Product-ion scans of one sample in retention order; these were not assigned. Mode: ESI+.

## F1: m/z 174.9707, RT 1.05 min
Mass, Int.
90.9022, 233
94.0087, 80
94.8959, 321
102.9469, 255
106.9594, 343
120.9499, 262
121.9522, 365
122.9521, 284
136.9393, 284
138.9533, 372
140.9490, 314
140.9741, 95
141.1585, 146
142.9447, 211
154.9713, 226
156.9568, 255
156.9825, 372
174.9701, 999

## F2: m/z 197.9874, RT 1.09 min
Mass, Int.
68.0452, 45
75.8882, 277
95.0898, 437
118.9596, 410
120.9539, 294
124.0424, 428
132.9505, 303
138.9518, 803
139.0147, 473
139.9519, 705
140.9456, 384
147.9708, 303
156.9576, 999
157.9611, 339
174.9390, 428
174.9714, 776
176.9690, 312
176.9830, 366
178.9233, 303
194.9865, 419

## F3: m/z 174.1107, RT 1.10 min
Mass, Int.
118.9357, 409
138.9499, 999
148.9481, 400
154.9885, 381
155.9663, 400
156.9599, 454
157.9561, 318
157.9736, 345
158.9557, 218
174.1138, 463

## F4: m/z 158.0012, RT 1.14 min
Mass, Int.
88.0689, 263
89.9522, 459
97.9565, 467
98.0944, 299
101.9498, 357
106.9616, 416
106.9884, 335
115.9672, 255
116.9757, 357
119.9190, 219
124.9776, 430
125.0043, 350
129.9365, 335
130.9799, 350
133.9694, 299
134.9548, 379
142.9805, 999
143.9770, 335
144.0784, 328
147.9662, 313
149.9971, 241
152.9587, 226

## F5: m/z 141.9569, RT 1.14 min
Mass, Int.
87.8374, 845
102.0141, 999
115.0567, 768
130.4474, 128

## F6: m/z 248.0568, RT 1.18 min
Mass, Int.
98.0568, 327
102.0160, 302
120.0518, 437
126.0333, 403
128.0105, 294
130.0247, 353
137.0691, 336
138.0338, 999
147.0860, 344
158.0261, 361
162.9350, 344
174.9073, 369
175.0548, 369
177.9024, 403
178.9073, 327
185.0420, 529
189.1473, 319
197.9156, 369
202.8856, 369
202.9338, 344
206.9856, 395
212.9155, 688

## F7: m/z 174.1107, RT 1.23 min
Mass, Int.
92.9093, 301
102.0562, 452
120.9525, 588
122.9476, 493
128.9783, 588
138.9469, 999
139.9502, 575
140.9570, 725
152.9535, 684
156.9661, 999
158.9632, 643

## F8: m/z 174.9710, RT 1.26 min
Mass, Int.
62.0514, 491
99.9699, 422
100.9553, 405
102.9448, 319
103.9367, 439
106.9898, 422
115.9635, 465
116.0556, 482
116.9861, 456
122.9255, 422
122.9476, 758
122.9962, 396
124.9730, 491
129.0168, 336
130.0085, 336
133.1778, 379
138.9513, 913
144.9650, 439
154.9464, 319
156.9603, 999
158.9683, 336
174.9744, 336

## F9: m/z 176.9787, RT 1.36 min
Mass, Int.
106.9895, 481
116.9751, 789
120.0453, 376
122.9499, 330
124.9730, 263
124.9973, 376
130.0090, 353
131.9999, 263
132.0159, 451
134.9408, 300
134.9824, 368
136.9201, 451
136.9737, 263
138.9474, 428
140.9555, 293
154.9861, 308
156.9634, 999
158.9684, 458
160.9444, 308
160.9697, 360
171.0049, 270
174.9688, 586

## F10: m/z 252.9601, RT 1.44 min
Mass, Int.
109.0236, 285
110.0714, 469
139.1134, 398
149.0916, 347
152.9930, 398
167.0125, 398
170.9789, 418
176.1125, 581
180.9525, 510
184.9664, 265
186.9123, 479
193.0350, 418
198.9248, 336
203.9077, 347
208.9174, 479
216.9388, 999
216.9680, 398
232.9603, 408
234.9436, 357
236.9323, 357
248.9337, 357
251.1272, 418

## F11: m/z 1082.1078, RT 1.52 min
Mass, Int.
144.0754, 999
161.1044, 841
911.5576, 179
922.0193, 231
945.0052, 252
986.0552, 168
1015.8322, 305

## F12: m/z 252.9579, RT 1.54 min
Mass, Int.
91.0616, 283
120.9541, 254
123.0182, 165
129.0484, 179
134.9383, 165
158.9707, 174
175.1285, 226
184.9716, 165
198.9131, 207
198.9287, 424
198.9613, 165
200.9109, 221
200.9379, 212
205.9103, 146
216.9386, 339
216.9677, 179
217.9362, 165
218.9364, 179
226.8850, 170
234.9487, 999
235.9390, 240
236.9351, 424

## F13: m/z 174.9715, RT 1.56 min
Mass, Int.
116.9731, 309
120.9565, 210
121.9281, 302
122.9486, 270
128.0985, 335
128.9536, 256
133.9739, 447
134.9385, 217
136.9458, 296
138.9482, 999
139.9504, 289
140.9605, 270
150.9517, 283
152.0344, 112
152.9463, 270
156.9613, 480
158.9682, 322
174.9728, 467

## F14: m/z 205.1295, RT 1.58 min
Mass, Int.
91.0598, 582
100.9315, 450
102.9651, 439
105.0701, 549
115.0503, 505
116.0558, 329
117.0550, 450
118.0615, 538
120.9521, 461
120.9784, 472
122.9919, 670
127.0532, 252
130.0612, 450
130.9730, 439
132.0801, 362
138.9621, 889
141.0332, 505
142.0609, 999
143.0696, 461
153.9572, 527
170.0667, 505
184.9746, 274

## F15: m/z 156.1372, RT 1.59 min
Mass, Int.
58.9495, 110
88.9526, 417
88.9808, 406
89.9503, 461
97.9584, 472
106.9595, 187
106.9908, 406
109.0735, 494
116.9387, 461
130.0612, 461
133.9776, 999
134.9409, 132

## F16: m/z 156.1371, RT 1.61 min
Mass, Int.
97.9584, 482
106.9595, 999
115.9679, 419
120.9346, 366
138.9492, 250

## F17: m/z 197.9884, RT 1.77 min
Mass, Int.
93.9502, 242
103.0540, 333
113.9364, 310
116.9753, 333
120.9511, 424
123.9517, 348
134.9362, 295
138.9501, 379
140.9464, 288
140.9836, 91
156.9589, 999
162.9733, 310
164.9893, 356
165.0175, 114
168.9654, 348
170.9737, 250
174.9339, 325
174.9721, 431
175.8380, 159
175.9700, 235
176.9760, 272
192.9826, 379

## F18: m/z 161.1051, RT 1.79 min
Mass, Int.
91.0544, 186
100.9335, 195
101.9498, 186
103.0480, 223
106.9616, 223
115.0519, 362
116.0558, 251
117.0657, 344
124.0050, 195
127.0558, 195
128.0437, 139
133.9831, 279
142.0657, 297
143.0693, 214
144.0771, 999
144.1490, 42
145.0633, 153
145.0825, 177
146.0718, 130
146.8161, 84
155.0579, 335

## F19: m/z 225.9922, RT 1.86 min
Mass, Int.
101.9339, 445
104.9554, 409
120.9494, 763
127.9659, 409
130.0070, 400
134.9427, 509
135.0105, 291
135.9371, 400
138.9636, 999
140.0402, 363
143.9462, 445
148.9438, 372
156.0936, 390
156.9722, 309
160.8943, 345
174.9845, 818
178.9185, 409
182.9746, 354
184.2043, 327
184.9683, 336
209.0647, 481
220.1817, 291

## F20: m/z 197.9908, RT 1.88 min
Mass, Int.
97.0625, 200
100.9578, 476
106.9845, 380
112.9532, 514
115.9211, 323
116.9261, 438
120.9350, 400
120.9504, 390
131.9844, 561
138.9529, 704
152.9492, 390
153.0846, 352
153.9527, 333
154.9916, 561
156.9598, 999
158.9916, 105
173.0207, 200
174.9748, 352
176.9766, 742

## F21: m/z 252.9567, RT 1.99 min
Mass, Int.
164.9689, 326
168.9240, 200
170.9373, 306
177.1257, 200
178.9288, 220
182.9257, 260
182.9715, 240
183.9015, 260
186.9124, 213
198.9300, 999
199.8920, 80
200.7766, 120
200.9345, 233
206.9373, 153
208.9377, 120
216.9313, 286
216.9505, 273
217.9484, 180
218.9396, 240
227.0143, 220
234.9485, 546
236.9510, 293

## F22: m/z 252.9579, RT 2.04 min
Mass, Int.
122.9741, 244
124.0846, 299
140.9125, 268
142.9803, 307
150.9613, 291
152.9338, 370
160.9014, 275
174.8837, 401
174.9811, 440
179.9097, 260
191.9387, 393
195.9215, 322
198.9255, 417
199.9284, 338
200.9163, 566
208.9144, 244
210.8925, 315
216.9366, 920
234.9486, 999
235.9467, 338
236.9456, 551
237.8859, 268

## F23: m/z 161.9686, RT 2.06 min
Mass, Int.
98.9101, 375
98.9596, 807
98.9814, 442
107.0171, 144
116.9688, 394
117.9610, 346
118.9618, 739
118.9987, 442
123.0426, 375
126.9706, 413
129.0169, 355
131.9542, 413
142.9994, 346
144.0796, 96
160.0983, 999

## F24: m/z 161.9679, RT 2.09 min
Mass, Int.
88.9525, 999
107.0726, 443
131.9450, 474
142.9803, 391
144.0699, 350

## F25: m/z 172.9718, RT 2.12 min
Mass, Int.
95.9672, 339
95.9828, 229
97.9820, 403
112.0050, 348
116.9269, 394
116.9451, 376
120.9542, 128
134.9361, 110
138.9502, 760
149.0235, 284
152.9511, 376
156.9579, 999
156.9728, 394
170.9606, 358

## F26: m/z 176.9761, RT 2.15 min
Mass, Int.
97.9642, 274
98.9714, 329
101.9497, 198
103.9468, 226
106.9902, 465
111.0780, 301
116.0707, 192
116.9730, 329
122.9454, 301
130.0066, 233
133.0033, 233
136.9736, 370
138.9538, 363
140.9569, 349
144.0938, 287
156.9602, 999
157.0070, 280
158.9507, 233
161.0074, 253
166.9584, 308
174.9718, 944
176.9798, 267

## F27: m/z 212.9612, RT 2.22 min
Mass, Int.
107.9560, 449
115.0908, 316
117.0744, 459
121.9941, 265
122.9677, 408
132.9622, 387
133.9232, 500
134.9756, 367
136.9179, 459
138.9586, 489
146.9535, 418
152.9586, 316
156.9598, 306
164.9715, 316
167.0847, 469
168.9706, 398
169.1284, 387
174.9787, 999
182.9123, 316
182.9742, 306
192.9743, 336

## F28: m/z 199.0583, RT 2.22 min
Mass, Int.
104.0566, 473
111.0131, 484
116.9258, 337
120.9512, 410
122.9456, 368
130.9822, 662
134.9363, 431
138.9505, 789
140.9577, 368
152.9488, 484
156.9647, 368
156.9707, 547
157.9513, 337
157.9763, 515
158.9718, 473
174.9681, 999
177.0224, 452
183.9123, 305
183.9690, 473
195.2370, 63

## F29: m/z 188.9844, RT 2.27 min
Mass, Int.
78.0992, 193
103.9895, 240
116.9796, 222
118.9684, 216
122.9499, 158
128.9604, 999
134.9402, 292
163.9122, 58
165.9109, 234
166.1315, 29

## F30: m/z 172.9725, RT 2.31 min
Mass, Int.
117.9352, 385
134.9423, 385
138.9505, 864
150.9466, 406
152.9460, 354
156.9611, 999
170.9605, 354

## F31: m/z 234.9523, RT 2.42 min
Mass, Int.
75.0479, 599
95.0452, 437
134.9424, 537
140.9787, 537
144.9168, 475
150.9344, 487
156.0881, 425
157.9511, 874
172.9466, 475
180.9121, 500
181.9120, 462
182.9093, 500
182.9847, 475
185.9121, 524
185.9637, 475
186.9312, 587
196.9368, 462
198.8463, 450
198.9319, 999
216.9334, 487
222.9302, 599
232.9570, 637

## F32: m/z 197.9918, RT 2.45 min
Mass, Int.
106.0269, 230
116.9300, 431
119.9625, 260
120.9542, 349
129.0214, 112
136.9481, 372
136.9737, 183
138.9526, 999
139.9456, 189
140.9575, 201
141.0969, 207
147.0499, 236
154.9886, 260
156.9610, 603
158.9684, 242
174.9682, 343
176.9772, 195
178.8089, 118
194.9728, 136

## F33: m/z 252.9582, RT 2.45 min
Mass, Int.
77.9075, 307
128.0691, 346
146.9655, 284
173.9244, 315
180.9149, 384
181.9256, 284
183.9149, 330
198.9274, 261
198.9308, 569
199.9285, 369
208.9893, 223
212.9178, 330
215.0665, 353
216.9395, 300
217.9365, 338
234.9467, 999
235.9529, 284
236.8924, 315
236.9480, 484

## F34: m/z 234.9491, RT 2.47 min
Mass, Int.
107.0438, 336
118.9662, 357
119.0139, 387
120.9520, 489
130.9024, 387
132.9001, 479
138.9655, 449
142.0822, 367
146.9173, 459
148.9531, 316
150.9590, 408
160.9091, 336
165.9340, 418
168.9731, 326
171.9771, 520
176.9376, 336
178.9154, 285
179.0033, 398
198.9287, 703
208.9318, 306
216.9416, 428
234.9514, 999

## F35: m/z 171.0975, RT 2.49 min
Mass, Int.
115.9678, 404
116.9300, 301
117.9243, 293
134.9389, 999
154.9514, 452
157.1468, 230

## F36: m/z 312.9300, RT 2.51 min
Mass, Int.
124.0804, 455
154.9343, 500
172.9444, 488
174.8972, 311
176.8954, 466
183.9529, 111
205.1233, 500
208.9493, 344
219.9216, 122
236.9142, 355
238.8943, 488
260.8877, 400
260.9359, 488
276.9066, 511
284.8865, 389
290.8976, 389
294.9144, 999
295.9228, 333
296.8753, 322
298.8264, 100
299.9146, 488
312.9337, 366

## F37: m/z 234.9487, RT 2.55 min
Mass, Int.
98.9536, 94
104.9558, 311
115.1398, 47
117.0096, 415
134.9407, 311
135.9391, 575
138.9608, 254
146.9630, 330
152.9585, 556
156.0384, 311
156.9691, 999
157.1168, 189
166.9070, 396
168.9730, 443
194.9032, 226
198.9366, 528
208.9231, 481
216.9767, 386
232.9571, 349

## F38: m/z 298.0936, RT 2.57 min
Mass, Int.
63.0778, 203
79.9266, 230
105.0292, 278
120.1042, 203
136.0600, 999
137.0598, 208
149.9579, 310
151.0029, 176
156.9297, 256
157.0918, 96
159.9183, 182
191.9387, 267
194.9032, 208
198.9586, 187
200.9146, 262
208.1040, 203
212.9119, 203
251.9004, 203
252.9059, 176
254.1609, 160
266.9920, 208
272.8845, 155

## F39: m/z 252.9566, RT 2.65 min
Mass, Int.
133.9117, 336
134.9409, 327
138.9633, 365
140.9552, 413
151.1498, 288
162.1055, 336
165.0507, 451
165.9007, 279
168.9111, 355
178.9235, 509
196.8561, 259
196.9483, 442
198.9246, 692
200.9225, 269
212.9354, 471
215.1163, 298
216.9374, 692
219.9422, 375
221.9183, 423
234.9449, 999
236.9404, 423
247.9299, 634

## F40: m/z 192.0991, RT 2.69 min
Mass, Int.
107.0726, 288
108.0842, 610
111.0382, 364
116.9149, 254
116.9336, 999
118.8793, 93
123.0139, 339
123.9583, 466
134.0587, 406
138.9514, 432
141.9659, 313
149.0357, 423
150.0865, 432
152.9486, 364
158.9558, 245
168.9239, 288
168.9575, 279
192.1015, 381

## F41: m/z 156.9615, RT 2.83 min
Mass, Int.
88.9508, 344
97.9564, 260
98.0805, 240
106.9634, 305
106.9886, 266
107.0480, 65
110.0818, 298
110.1299, 32
115.9632, 266
116.9322, 285
116.9715, 195
117.9567, 234
124.9753, 156
125.0020, 240
125.9719, 305
133.9815, 999
134.0499, 246
134.9385, 221
143.0804, 279
146.9897, 318
152.9487, 564

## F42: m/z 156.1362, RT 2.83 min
Mass, Int.
88.9488, 462
97.9560, 500
99.9302, 379
106.9636, 453
109.0735, 426
115.9671, 879
116.9355, 407
120.9440, 999
124.9697, 472
133.9785, 389

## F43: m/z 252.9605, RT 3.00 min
Mass, Int.
118.9183, 310
134.9453, 416
147.9273, 492
156.9870, 272
164.9252, 303
167.0278, 295
172.9493, 356
178.9206, 325
186.8986, 340
192.9658, 371
198.9225, 984
199.9231, 295
200.9512, 379
210.9272, 340
216.9392, 848
217.9393, 280
234.8840, 280
234.9485, 999
234.9816, 454
235.9284, 386
235.9515, 371
236.9260, 295

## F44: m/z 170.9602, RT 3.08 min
Mass, Int.
88.9807, 369
98.0608, 269
116.9327, 999
126.0880, 200
134.9410, 277
152.9536, 722
152.9757, 300
153.9472, 215
170.9580, 254

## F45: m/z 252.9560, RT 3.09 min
Mass, Int.
75.9438, 191
126.9791, 262
143.0232, 283
150.9174, 312
150.9638, 347
158.9207, 326
162.9326, 369
167.9168, 241
171.8936, 347
182.9364, 312
198.9283, 439
208.9319, 361
216.8947, 241
216.9397, 510
218.9246, 312
219.9243, 269
234.9523, 999
235.1771, 113
235.9438, 269
236.9434, 347

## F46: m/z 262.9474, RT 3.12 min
Mass, Int.
128.9829, 400
133.9231, 391
152.9486, 426
153.0323, 313
154.9266, 339
162.9351, 443
182.9357, 730
183.0010, 321
196.9314, 460
198.9306, 582
205.9019, 295
208.9231, 304
216.9403, 565
217.9360, 330
218.9631, 434
226.9182, 295
232.9359, 321
234.9488, 999
235.9529, 321
239.9256, 443
242.9377, 374
254.8913, 443

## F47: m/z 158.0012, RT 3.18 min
Mass, Int.
88.9526, 315
96.0082, 185
106.9624, 999
106.9924, 662
116.9300, 380
134.9385, 358

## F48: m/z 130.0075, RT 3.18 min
Mass, Int.
50.8858, 475
98.9576, 999
116.9279, 749
116.9580, 924
122.3944, 150

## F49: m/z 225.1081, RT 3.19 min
Mass, Int.
101.9454, 383
109.0984, 433
114.9563, 366
115.9636, 275
116.9322, 458
120.9542, 999
137.9678, 216
140.9788, 425
141.9233, 275
152.9561, 258
156.9124, 358
156.9697, 316
158.8957, 416
158.9634, 333
166.9585, 350
170.9711, 416
174.9848, 599
184.9637, 375
199.0627, 291
202.9411, 42
204.9265, 200

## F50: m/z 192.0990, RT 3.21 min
Mass, Int.
106.0624, 999
107.0748, 407
108.0796, 456
122.0952, 437
131.9634, 427
132.0846, 495
134.0661, 330
134.9409, 175
134.9594, 116
150.0897, 330
152.9488, 456
158.9585, 369
181.0677, 97
192.1028, 534

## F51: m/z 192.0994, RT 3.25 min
Mass, Int.
68.9081, 387
87.9361, 438
106.0605, 979
107.0716, 999
108.0303, 418
108.0804, 398
109.1336, 143
116.9291, 418
122.0560, 265
123.9471, 306
135.0586, 428
150.0883, 836
151.0884, 275
156.9247, 235
158.9657, 326
168.9185, 367
174.9389, 336
174.9837, 428
181.0701, 387

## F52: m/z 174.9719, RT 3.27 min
Mass, Int.
88.8753, 31
117.9282, 184
121.0786, 220
122.0419, 271
134.9473, 205
138.9496, 999
139.1458, 72
140.9464, 159
140.9618, 195
142.9846, 56
147.0301, 282
156.9566, 210
157.9582, 205
157.9807, 149
158.0632, 236
158.9716, 164
174.9707, 246

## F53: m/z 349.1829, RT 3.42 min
Mass, Int.
93.0572, 231
157.9713, 221
195.0618, 105
195.1063, 191
212.9353, 206
216.1274, 226
228.9767, 100
234.8994, 281
236.9477, 181
240.9349, 130
248.0051, 216
249.0813, 161
250.8750, 221
252.9884, 196
291.1486, 251
295.8780, 201
312.9229, 196
320.8698, 211
340.6826, 50
347.1899, 216
349.1858, 999

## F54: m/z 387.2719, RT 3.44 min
Mass, Int.
115.9594, 280
125.0288, 356
129.1007, 333
169.1078, 333
174.0585, 340
178.1125, 303
205.1284, 999
209.0586, 242
210.0469, 379
224.8933, 325
227.1344, 235
234.8935, 257
239.9845, 272
270.8763, 386
271.9060, 318
274.8843, 295
294.8554, 272
300.8843, 250
310.8633, 265
328.8806, 318
339.8604, 310
372.1365, 250

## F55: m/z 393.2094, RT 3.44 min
Mass, Int.
129.0984, 779
149.0188, 644
149.9435, 677
178.1178, 559
180.1236, 660
192.0603, 712
240.0955, 999
267.1713, 813
273.8557, 745
279.8897, 508
303.1391, 627
308.9013, 948
319.3780, 610
329.8920, 779
331.8252, 931
351.8750, 762
352.8202, 525
354.8344, 847
354.8869, 593
358.1187, 593
362.1791, 779
391.2271, 948

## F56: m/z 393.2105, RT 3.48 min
Mass, Int.
44.9961, 149
132.0410, 160
147.0764, 219
149.0239, 479
167.0664, 145
174.0530, 141
176.1124, 171
192.0628, 186
207.1203, 137
209.1504, 137
225.0780, 186
229.1121, 175
236.1027, 152
238.0719, 137
274.0727, 152
279.0740, 130
298.9257, 160
377.8980, 167
390.2115, 156
391.1832, 297
391.2383, 145
393.2047, 999

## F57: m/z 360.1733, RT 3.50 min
Mass, Int.
110.0671, 745
129.0992, 880
133.0860, 694
161.0655, 779
166.0595, 711
183.0413, 694
183.1383, 999
199.1356, 711
207.9260, 643
215.0289, 694
245.1203, 898
264.2283, 863
267.1058, 796
282.1146, 694
297.9629, 898
299.9003, 745
303.1386, 711
305.0162, 847
315.1906, 711
317.2178, 745
318.8619, 931
320.0999, 711

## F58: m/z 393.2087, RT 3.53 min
Mass, Int.
109.0984, 86
132.0434, 65
149.0190, 62
156.0683, 56
179.0566, 70
192.0634, 104
193.0647, 113
194.0845, 108
212.1026, 58
238.0702, 107
245.0114, 67
253.0929, 73
257.8679, 76
284.0336, 61
288.9013, 76
322.2117, 56
323.3775, 56
324.1546, 73
342.8940, 70
347.1306, 68
391.1874, 59
393.2072, 999

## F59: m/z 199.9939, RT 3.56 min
Mass, Int.
101.9499, 322
107.0481, 315
127.8802, 464
129.0577, 346
138.9560, 425
140.9606, 440
141.9566, 322
142.9568, 322
145.0082, 268
156.9597, 999
157.0148, 330
158.9701, 692
168.9655, 322
174.9730, 582
175.9675, 228
182.9447, 362
194.9369, 330

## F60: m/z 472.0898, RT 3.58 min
Mass, Int.
106.9410, 249
135.0404, 186
171.0702, 280
172.1131, 258
192.0589, 302
193.0657, 204
204.1013, 173
213.1418, 289
225.9871, 213
238.0687, 999
251.8093, 178
287.1387, 213
293.8584, 213
317.0809, 209
332.0973, 200
346.1283, 790
347.1295, 422
378.1851, 253
380.0492, 298
405.0670, 178
409.1591, 200
452.1302, 191

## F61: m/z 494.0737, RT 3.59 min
Mass, Int.
97.0309, 416
115.0888, 356
167.1156, 310
171.1092, 325
193.0685, 348
203.0506, 348
210.1219, 325
217.0650, 333
222.0757, 318
260.0524, 318
261.0560, 999
270.1793, 318
285.1251, 379
295.9879, 363
344.9318, 348
347.9398, 424
376.8587, 348
376.9089, 340
392.8745, 416
397.8570, 340
478.7667, 545
491.3602, 333

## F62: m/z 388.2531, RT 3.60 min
Mass, Int.
85.8693, 201
103.0539, 216
104.0565, 246
133.0802, 216
149.0197, 261
158.0862, 231
162.0496, 231
167.0690, 251
174.0530, 236
195.1228, 201
205.1299, 999
208.0581, 221
237.0548, 246
238.0683, 402
258.9876, 261
263.1295, 211
300.9007, 341
309.9231, 221
319.1890, 281
331.0948, 226
346.1146, 201
347.1230, 226

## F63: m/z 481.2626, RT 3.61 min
Mass, Int.
103.0357, 114
136.0783, 137
147.1151, 137
151.1057, 105
172.1049, 102
187.0564, 105
209.1188, 140
225.1228, 128
226.9512, 108
247.0749, 134
275.1117, 117
348.1212, 131
357.1020, 105
371.8557, 111
382.8901, 108
397.8603, 125
426.8463, 125
428.8347, 125
446.8838, 108
469.2243, 120
479.2842, 159
481.2571, 999

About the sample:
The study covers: Acropora, Porites
Acquired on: maXis
Preparation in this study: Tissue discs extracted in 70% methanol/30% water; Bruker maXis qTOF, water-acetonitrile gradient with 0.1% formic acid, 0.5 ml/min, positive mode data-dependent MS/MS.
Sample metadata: method: maXis qTOF positive mode; setting: Millennium island; transect sample: A; extract: 70% methanol; material: coral or algae tissue disc
Title: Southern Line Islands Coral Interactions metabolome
